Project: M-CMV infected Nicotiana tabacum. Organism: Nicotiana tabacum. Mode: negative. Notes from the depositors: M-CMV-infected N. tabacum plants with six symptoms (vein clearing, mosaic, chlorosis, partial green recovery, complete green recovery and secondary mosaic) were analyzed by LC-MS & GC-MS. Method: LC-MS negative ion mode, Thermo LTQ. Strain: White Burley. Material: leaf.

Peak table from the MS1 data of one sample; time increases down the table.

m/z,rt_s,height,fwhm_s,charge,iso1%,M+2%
395.1,366,1.9e3,4,-,-,-
351.1,366,1.6e3,3,-,-,-
452.7,366,1.6e3,3,-,-,-
85.0,366,1.5e3,19,-,-,-
903.5,366,1.2e3,6,-,-,-
551.5,366,1.0e3,3,-,-,-
885.0,366,5.3e3,7,-,-,-
242.4,366,3.4e3,19,-,-,-
328.6,366,2.4e3,4,-,-,-
651.9,366,2.2e3,4,-,-,-
726.9,366,1.5e3,3,-,-,-
951.5,366,1.4e3,5,-,-,-
382.7,366,1.1e3,7,-,-,-
770.8,366,9.2e2,4,-,-,-
880.4,367,1.5e3,5,-,-,-
764.6,367,1.3e3,5,-,-,-
928.5,367,1.2e3,5,-,-,-
866.0,367,1.1e3,3,-,-,-
782.9,367,1.0e3,11,-,-,-
193.2,367,8.9e2,8,-,-,-
367.4,367,4.2e3,4,1,37,-
703.7,367,2.2e3,9,-,-,-
727.6,367,2.0e3,6,-,-,-
226.3,367,1.8e3,14,-,-,-
111.1,367,1.8e3,3,-,-,-
931.4,367,1.7e3,8,-,-,-
221.2,367,1.4e3,8,-,-,-
385.4,367,1.0e3,8,-,-,-
188.2,367,9.5e2,7,-,-,-
592.8,367,8.7e2,4,-,-,-
138.1,368,4.3e3,19,-,-,-
856.0,368,1.9e3,2,-,-,-
549.6,368,1.5e3,11,-,-,-
827.7,368,1.2e3,4,-,-,-
413.2,368,9.0e2,5,-,-,-
365.3,368,8.2e2,3,-,-,-
241.4,368,2.9e3,4,-,-,-
869.1,368,2.5e3,5,-,-,-
823.6,368,1.4e3,11,-,-,-
838.8,368,1.3e3,6,-,-,-
881.4,368,1.1e3,2,-,-,-
566.5,368,9.5e2,3,-,-,-
539.5,368,8.9e2,7,-,-,-
237.2,368,5.9e2,3,-,-,-
775.7,369,3.3e3,10,-,-,-
825.6,369,3.3e3,3,-,-,-
134.1,369,3.2e3,12,-,-,-
663.9,369,2.2e3,4,-,-,-
639.3,369,2.0e3,3,-,-,-
678.8,369,2.0e3,7,-,-,-
608.5,369,1.8e3,7,-,-,-
648.8,369,1.7e3,7,-,-,-
257.2,369,1.7e3,5,-,-,-
271.3,369,1.6e3,9,-,-,-
529.6,369,1.6e3,14,-,-,-
228.3,369,1.6e3,4,-,-,-
371.5,369,1.5e3,3,-,-,-
969.9,369,1.2e3,10,-,-,-
387.0,369,1.0e3,3,-,-,-
394.6,369,1.0e3,4,-,-,-
854.9,369,1.0e3,6,-,-,-
891.7,369,1.0e3,6,-,-,-
739.9,369,9.7e2,3,-,-,-
963.6,369,8.0e2,5,-,-,-
191.2,369,6.1e2,3,-,-,-
106.9,369,5.6e3,7,-,-,-
731.7,369,5.5e3,23,1,68,-
353.0,369,5.4e3,6,1,32,-
641.7,369,3.7e3,4,-,-,-
666.8,369,3.7e3,16,-,-,-
723.7,369,3.7e3,7,-,-,-
849.4,369,3.1e3,8,-,-,-
673.7,369,3.0e3,6,-,-,-
857.6,369,2.9e3,6,-,-,-
650.9,369,2.8e3,7,-,-,-
607.4,369,2.7e3,7,-,-,-
634.4,369,2.7e3,5,-,-,-
907.2,369,2.1e3,2,-,-,-
651.8,369,2.0e3,8,-,-,-
763.6,369,1.9e3,2,-,-,-
653.6,369,1.9e3,5,-,-,-
755.7,369,1.8e3,5,-,-,-
652.4,369,1.8e3,6,-,-,-
616.8,369,1.7e3,1,-,-,-
494.7,369,1.6e3,2,-,-,-
734.7,369,1.6e3,6,-,-,-
643.7,369,1.5e3,4,-,-,-
361.5,369,1.3e3,12,-,-,-
324.4,369,1.3e3,4,-,-,-
882.0,369,1.2e3,5,-,-,-
439.5,369,1.2e3,7,-,-,-
605.8,369,1.1e3,7,-,-,-
523.5,369,1.0e3,8,-,-,-
670.6,369,9.9e2,7,-,-,-
300.3,369,9.0e2,3,-,-,-
291.2,369,8.6e2,4,-,-,-
379.4,369,7.2e2,3,-,-,-
844.9,369,4.8e3,4,-,-,-
701.7,369,4.2e3,16,-,-,-
853.5,369,4.0e3,3,1,55,-
